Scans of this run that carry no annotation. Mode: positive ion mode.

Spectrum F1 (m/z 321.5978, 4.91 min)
1. 170.0606   999
2. 240.0321   376
3. 276.0516   328
4. 171.0658   227
5. 244.0235   168
6. 226.0147   142
7. 162.0959   122
8. 187.1077   118
9. 258.0439   115
10. 245.0271   112
11. 208.0081   111
12. 115.0545   107
13. 96.0549   94
14. 262.1697   92
15. 319.1860   79
16. 214.1646   78
17. 93.0709   73
18. 219.0943   73

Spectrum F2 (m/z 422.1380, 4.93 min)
1. 224.0659   999
2. 170.0586   510
3. 242.0786   377
4. 258.0418   290
5. 107.0879   112
6. 397.7153   111
7. 368.1883   109
8. 420.1947   105
9. 322.1474   103
10. 122.8301   102
11. 202.0854   99
12. 221.0648   99
13. 336.1960   97
14. 131.0033   94
15. 135.0129   93
16. 228.0477   93
17. 179.0689   91
18. 240.0332   88

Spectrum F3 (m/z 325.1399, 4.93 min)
1. 170.0582   999
2. 244.0397   189
3. 144.0028   178
4. 119.0874   176
5. 155.0839   176
6. 194.0934   176
7. 205.1085   176
8. 208.0038   176
9. 140.1094   167
10. 198.1009   167
11. 202.9934   165
12. 133.0660   159
13. 171.0638   159
14. 247.0304   159
15. 224.0323   154
16. 258.0452   154
17. 266.2422   151
18. 245.0264   148

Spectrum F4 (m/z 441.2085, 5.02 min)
1. 441.2101   999
2. 265.1190   182
3. 343.1425   161
4. 220.1025   141
5. 246.1269   141
6. 386.0144   139
7. 172.0627   135
8. 181.0582   130
9. 204.0863   130
10. 213.0328   130
11. 303.0290   130
12. 187.0356   128
13. 362.2281   128
14. 191.9227   126
15. 226.8978   126
16. 301.1247   124
17. 163.9735   122
18. 155.0043   119

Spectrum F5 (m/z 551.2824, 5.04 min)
1. 551.2828   999
2. 184.0743   129
3. 497.2558   111
4. 143.0728   105
5. 398.1211   105
6. 126.0958   102
7. 251.1228   97
8. 123.0837   95
9. 257.9587   95
10. 427.0471   95
11. 515.1296   95
12. 153.1419   93
13. 167.8416   93
14. 293.2257   93
15. 421.3006   93
16. 470.0999   90
17. 534.2892   90
18. 536.3693   90

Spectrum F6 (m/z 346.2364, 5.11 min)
1. 346.2366   999
2. 236.1259   278
3. 237.1410   142
4. 179.1255   126
5. 165.1131   117
6. 119.0853   115
7. 223.1159   104
8. 344.2166   84
9. 330.2801   74
10. 204.0979   72
11. 223.0618   72
12. 97.9876   69
13. 115.0417   69
14. 218.9204   69
15. 238.1392   69
16. 259.0276   69
17. 286.2343   69
18. 177.0242   67

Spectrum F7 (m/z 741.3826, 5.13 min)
1. 481.3622   999
2. 499.3730   745
3. 482.3676   601
4. 500.3840   416
5. 381.2046   352
6. 661.4372   352
7. 250.1401   241
8. 419.2042   198
9. 194.1212   193
10. 398.0807   193
11. 271.2535   182
12. 463.3805   170
13. 673.4474   167
14. 593.9065   164
15. 227.1082   162
16. 483.3754   162
17. 545.2712   157
18. 191.1794   151

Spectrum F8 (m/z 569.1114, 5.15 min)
1. 171.0798   999
2. 131.0481   493
3. 143.0852   473
4. 253.0082   414
5. 392.0376   369
6. 251.0063   365
7. 291.0596   355
8. 183.0400   288
9. 252.0108   282
10. 190.0445   244
11. 172.0886   240
12. 487.0628   238
13. 132.0539   225
14. 214.0510   225
15. 507.2632   223
16. 166.0122   211
17. 155.0474   209
18. 208.9945   205

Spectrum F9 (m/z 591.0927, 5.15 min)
1. 367.0741   999
2. 368.0772   233
3. 341.0946   132
4. 247.0286   97
5. 205.0194   72
6. 119.0896   60
7. 349.0619   59
8. 133.1004   55
9. 140.1387   48
10. 407.0810   48
11. 281.1093   47
12. 175.1097   47
13. 350.0715   47
14. 295.1649   46
15. 455.2041   45
16. 570.1175   45
17. 167.1027   44
18. 205.1541   44

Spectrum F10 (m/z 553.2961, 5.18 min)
1. 553.2983   999
2. 551.2774   151
3. 134.9665   114
4. 448.1360   114
5. 186.1386   111
6. 145.0673   107
7. 241.1074   107
8. 255.2203   107
9. 535.2464   104
10. 386.9810   102
11. 414.1378   102
12. 431.2813   102
13. 137.0647   100
14. 249.1371   99
15. 120.0841   97
16. 223.0948   97
17. 347.1232   95
18. 355.0749   95

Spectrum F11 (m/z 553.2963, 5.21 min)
1. 553.2958   999
2. 536.3549   374
3. 104.1079   191
4. 551.2862   185
5. 193.0909   156
6. 134.0970   154
7. 148.1106   146
8. 537.3667   146
9. 407.2373   140
10. 366.1555   136
11. 262.9144   129
12. 455.9981   129
13. 229.1085   125
14. 334.0500   123
15. 497.2321   123
16. 397.1874   119
17. 426.2457   117
18. 471.1967   117

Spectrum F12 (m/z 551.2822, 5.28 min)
1. 551.2808   999
2. 359.1099   158
3. 203.0929   153
4. 105.0732   151
5. 321.1734   147
6. 269.1766   138
7. 125.0947   130
8. 432.2293   124
9. 549.2963   121
10. 170.0599   119
11. 175.1099   119
12. 372.0405   119
13. 348.2906   115
14. 444.7772   109
15. 115.0781   107
16. 141.0640   107
17. 399.0585   107
18. 504.3471   107

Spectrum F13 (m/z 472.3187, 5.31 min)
1. 148.1118   999
2. 149.1155   170
3. 133.1011   109
4. 338.1923   89
5. 201.1633   75
6. 454.2711   75
7. 385.1832   72
8. 230.1688   68
9. 398.2136   63
10. 233.0431   62
11. 292.2674   62
12. 327.2294   60
13. 309.0705   59
14. 472.3174   59
15. 335.9011   58
16. 184.1328   57
17. 248.0892   57
18. 150.1207   56

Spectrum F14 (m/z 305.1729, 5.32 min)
1. 195.0646   999
2. 196.0703   420
3. 182.0575   356
4. 125.0224   236
5. 149.0580   177
6. 111.0469   172
7. 119.0867   152
8. 150.0635   147
9. 183.0562   139
10. 192.0922   130
11. 221.0843   130
12. 153.0630   127
13. 251.1216   127
14. 137.0615   124
15. 109.0648   119
16. 105.0403   116
17. 95.0898   114
18. 121.1047   114

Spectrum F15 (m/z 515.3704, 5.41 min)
1. 515.3708   999
2. 347.2550   260
3. 329.2467   224
4. 431.3155   218
5. 513.3536   192
6. 330.2468   102
7. 349.2564   93
8. 391.2446   85
9. 432.3230   84
10. 345.2423   69
11. 209.1142   66
12. 512.3734   64
13. 261.2121   62
14. 496.3805   62
15. 237.1407   57
16. 165.1225   56
17. 120.9756   53
18. 348.2616   51

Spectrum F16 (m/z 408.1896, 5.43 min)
1. 272.0654   999
2. 149.1333   794
3. 121.1019   593
4. 363.0547   455
5. 406.2265   444
6. 261.0280   436
7. 345.0403   395
8. 381.0699   310
9. 340.1048   287
10. 175.1467   272
11. 234.0678   253
12. 300.2161   253
13. 406.2899   250
14. 123.1101   246
15. 327.0419   246
16. 221.0604   239
17. 191.0378   235
18. 191.1491   235

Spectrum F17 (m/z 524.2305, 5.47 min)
1. 430.2212   999
2. 184.0716   958
3. 334.2093   477
4. 431.2262   461
5. 464.2135   408
6. 316.1834   401
7. 170.0797   351
8. 462.2129   332
9. 465.2075   322
10. 388.2125   319
11. 152.0714   313
12. 350.1821   313
13. 242.1031   288
14. 107.0858   278
15. 392.1886   275
16. 506.2174   259
17. 137.0624   240
18. 463.2214   231

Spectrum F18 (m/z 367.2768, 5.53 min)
1. 197.2000   999
2. 281.2579   892
3. 282.2623   127
4. 198.2032   109
5. 283.2219   65
6. 116.1056   55
7. 121.0964   38
8. 284.2174   31
9. 367.2777   31
10. 252.1779   30
11. 157.0428   24
12. 109.1009   23
13. 252.0760   23
14. 286.0824   23
15. 329.2331   22
16. 145.1008   22
17. 159.1171   22
18. 183.9619   22

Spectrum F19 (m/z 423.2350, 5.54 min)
1. 423.2375   999
2. 217.1012   243
3. 105.0735   190
4. 285.0869   187
5. 197.9830   173
6. 163.0751   156
7. 137.1322   151
8. 421.2719   151
9. 122.9777   148
10. 123.1168   148
11. 174.0944   148
12. 225.1356   148
13. 363.0998   148
14. 147.9700   146
15. 282.0439   146
16. 191.1432   141
17. 194.1347   141
18. 160.9852   139

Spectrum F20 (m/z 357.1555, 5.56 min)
1. 276.1284   999
2. 355.1909   868
3. 173.0064   646
4. 315.1638   555
5. 304.1214   522
6. 218.1142   483
7. 232.1350   457
8. 267.1326   457
9. 279.0374   451
10. 259.1043   444
11. 220.9331   431
12. 99.0443   418
13. 313.0712   418
14. 339.1903   418
15. 191.0443   411
16. 135.1146   405
17. 228.0580   405
18. 317.1728   405

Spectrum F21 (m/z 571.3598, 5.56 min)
1. 571.3619   999
2. 192.0965   81
3. 511.3485   62
4. 399.2047   60
5. 361.0815   57
6. 119.0830   56
7. 306.8868   53
8. 486.1045   52
9. 227.1828   52
10. 296.0680   52
11. 320.1748   49
12. 161.0939   49
13. 255.1726   49
14. 368.0429   49
15. 194.9370   48
16. 247.2524   46
17. 352.3052   46
18. 248.0008   45

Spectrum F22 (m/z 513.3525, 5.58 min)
1. 513.3558   999
2. 511.3049   542
3. 345.2402   336
4. 184.0717   302
5. 346.2458   187
6. 325.1779   167
7. 429.2989   156
8. 431.3107   120
9. 242.0370   119
10. 427.2820   119
11. 211.1550   109
12. 399.1611   105
13. 255.2127   103
14. 285.0302   99
15. 329.2445   99
16. 347.2510   99
17. 192.1160   94
18. 161.0915   90

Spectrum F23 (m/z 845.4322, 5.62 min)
1. 423.3619   999
2. 405.3534   840
3. 441.3698   447
4. 424.3633   438
5. 193.1572   420
6. 175.1504   382
7. 109.1019   341
8. 283.2498   338
9. 194.1626   291
10. 604.3596   226
11. 407.3538   220
12. 184.0728   217
13. 299.2407   217
14. 177.1633   212
15. 191.1476   209
16. 841.2097   203
17. 551.7214   200
18. 253.1882   197

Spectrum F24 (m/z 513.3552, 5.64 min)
1. 513.3573   999
2. 345.2418   361
3. 429.2999   204
4. 346.2448   93
5. 373.2351   81
6. 430.3029   50
7. 510.2770   35
8. 374.2435   33
9. 495.3512   28
10. 207.0976   25
11. 511.2804   20
12. 411.2862   16
13. 347.2430   16
14. 431.3045   16
15. 191.1097   15
16. 329.2486   15
17. 327.2250   14
18. 496.3454   13

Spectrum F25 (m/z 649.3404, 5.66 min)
1. 649.3452   999
2. 646.4268   254
3. 126.0536   206
4. 351.9435   153
5. 431.2034   141
6. 509.4503   141
7. 193.1879   139
8. 287.1982   137
9. 330.0504   133
10. 358.1647   133
11. 226.9852   125
12. 315.1739   123
13. 170.8875   119
14. 514.3628   117
15. 223.1398   115
16. 187.1422   113
17. 633.3805   109
18. 565.3190   107

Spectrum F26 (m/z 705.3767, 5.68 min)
1. 637.3561   999
2. 638.3660   393
3. 365.1079   320
4. 705.3872   257
5. 330.0580   120
6. 179.0293   93
7. 349.0779   92
8. 366.1290   77
9. 703.4150   73
10. 447.2151   71
11. 639.3538   66
12. 437.1978   64
13. 151.1221   62
14. 483.1279   59
15. 311.0271   58
16. 321.0594   58
17. 322.0479   58
18. 170.0953   57

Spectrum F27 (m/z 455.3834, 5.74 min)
1. 455.3837   999
2. 116.0713   784
3. 396.3108   671
4. 378.2958   630
5. 158.0812   575
6. 397.3095   234
7. 91.0555   133
8. 263.2381   124
9. 379.2989   114
10. 163.1538   102
11. 118.0741   100
12. 380.3016   96
13. 280.2616   95
14. 168.0839   90
15. 117.0749   86
16. 132.0484   86
17. 436.3724   86
18. 147.1180   85

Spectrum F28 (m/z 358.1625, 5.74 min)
1. 156.0353   999
2. 358.1662   829
3. 196.1131   761
4. 341.2058   740
5. 147.0303   701
6. 277.1356   701
7. 293.0574   646
8. 173.0114   612
9. 339.1939   578
10. 191.0413   514
11. 219.0505   472
12. 311.0680   446
13. 113.0596   438
14. 97.0265   433
15. 115.0286   357
16. 187.1062   357
17. 228.0540   357
18. 312.0750   353

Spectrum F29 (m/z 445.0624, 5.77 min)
1. 365.1042   999
2. 347.0957   366
3. 366.1073   217
4. 185.0418   188
5. 348.1007   108
6. 203.0499   67
7. 109.1009   59
8. 167.0332   45
9. 391.1101   44
10. 367.1066   44
11. 224.0856   38
12. 143.1250   38
13. 235.1259   38
14. 351.1739   36
15. 312.1946   36
16. 201.0046   35
17. 254.1402   35
18. 282.1407   35

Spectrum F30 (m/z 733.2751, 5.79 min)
1. 461.0266   999
2. 733.2767   804
3. 479.0395   720
4. 365.1031   393
5. 462.0279   352
6. 397.2387   281
7. 467.0386   263
8. 297.0549   227
9. 463.0371   227
10. 347.0939   225
11. 443.0107   214
12. 407.2189   211
13. 365.2400   195
14. 125.1011   190
15. 117.0718   187
16. 310.1446   184
17. 465.1249   181
18. 629.2939   179

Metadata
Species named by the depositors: Scleractinia
Instrument: maXis
Preparation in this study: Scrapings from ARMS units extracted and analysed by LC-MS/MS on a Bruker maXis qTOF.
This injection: material: ARMS unit scrapings; setting: coral reef with pH gradient, Papua New Guinea; method: maXis qTOF LC-MS
Data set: Papua New Guinea pH gradient ARMS
